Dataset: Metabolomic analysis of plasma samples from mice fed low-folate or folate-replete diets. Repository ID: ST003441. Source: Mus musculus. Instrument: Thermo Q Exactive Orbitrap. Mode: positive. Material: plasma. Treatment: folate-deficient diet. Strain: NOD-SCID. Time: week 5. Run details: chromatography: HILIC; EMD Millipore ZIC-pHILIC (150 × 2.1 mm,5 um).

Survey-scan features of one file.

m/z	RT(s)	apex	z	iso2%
115.054	385	3.2e5	-	-
211.980	385	2.9e5	-	-
84.508	385	2.5e5	-	-
833.587	385	2.2e5	-	-
370.354	385	1.7e5	-	-
155.075	385	1.6e5	-	-
842.401	385	1.4e5	-	-
431.169	385	1.2e5	-	-
87.175	385	1.2e5	-	-
212.061	385	1.1e5	-	-
265.035	385	1.0e5	-	-
829.751	385	1.0e5	-	-
801.619	385	9.9e4	-	-
87.044	385	9.8e4	-	-
111.059	385	8.4e4	-	-
249.061	386	6.9e5	-	-
745.218	386	4.2e5	1	-
253.006	386	3.8e5	-	-
416.184	386	3.7e5	-	-
160.076	386	3.4e5	-	-
140.044	386	3.4e5	-	-
117.057	386	3.3e5	-	-
189.068	386	3.1e5	-	-
150.063	386	2.6e5	-	-
81.045	386	2.5e5	-	-
212.112	386	2.3e5	-	-
896.446	386	2.2e5	3	-
396.168	386	1.9e5	-	-
150.010	386	1.9e5	-	-
267.134	386	1.8e5	-	-
87.511	386	1.6e5	-	-
497.343	386	1.6e5	-	-
255.005	386	1.6e5	-	-
157.072	386	1.5e5	-	-
283.140	386	1.4e5	-	-
421.200	386	1.3e5	-	-
84.620	386	1.2e5	-	-
89.618	386	1.1e5	-	-
130.065	387	5.0e5	-	-
771.240	387	3.8e5	1	-
142.065	387	3.7e5	-	-
813.682	387	3.6e5	-	-
896.111	387	2.7e5	-	-
290.269	387	2.0e5	-	-
790.619	387	1.8e5	-	-
735.571	387	1.8e5	-	-
587.307	387	1.5e5	-	-
86.951	387	1.5e5	-	-
90.066	387	1.3e5	-	-
828.549	387	1.3e5	-	-
188.064	388	5.6e5	-	-
155.045	388	4.5e5	-	-
836.609	388	3.1e5	1	-
136.022	388	1.9e5	-	-
416.028	388	1.5e5	-	-
212.077	388	1.5e5	-	-
154.086	388	1.4e5	-	-
205.176	388	1.2e5	-	-
462.146	388	1.0e5	-	-
211.169	388	9.7e4	-	-
420.331	388	9.2e4	-	-
109.040	388	8.7e4	-	-
410.104	389	3.2e5	-	-
877.767	389	2.1e5	-	-
432.086	389	1.9e5	-	-
190.050	389	1.5e5	-	-
873.133	389	1.2e5	-	-
213.978	389	1.1e5	-	-
226.107	389	1.1e5	-	-
226.180	389	1.1e5	-	-
172.097	389	1.1e5	-	-
176.128	389	9.8e4	-	-
393.290	389	8.4e4	-	-
251.047	389	8.3e4	-	-
151.087	389	8.2e4	-	-
156.078	390	1.7e5	-	-
140.082	390	1.5e5	-	-
460.148	390	1.4e5	-	-
705.580	392	8.9e4	-	-
185.092	392	8.8e4	-	-
215.035	392	7.6e4	-	-
312.111	393	2.2e5	-	-
787.662	393	1.2e5	-	-
150.077	393	8.5e4	-	-
796.583	393	7.7e4	-	-
282.119	394	5.7e5	-	-
212.014	394	3.4e5	-	-
99.055	394	9.3e4	-	-
84.620	394	8.6e4	-	-
193.159	394	6.9e4	-	-
383.217	395	7.1e5	-	-
423.182	395	3.5e5	-	-
105.954	395	3.2e5	-	-
676.207	395	9.2e4	-	-
218.175	396	1.9e5	-	-
183.102	396	7.5e4	-	-
213.160	396	7.1e4	-	-
142.098	398	1.3e5	-	-
208.191	398	9.2e4	-	-
180.102	398	8.5e4	-	-
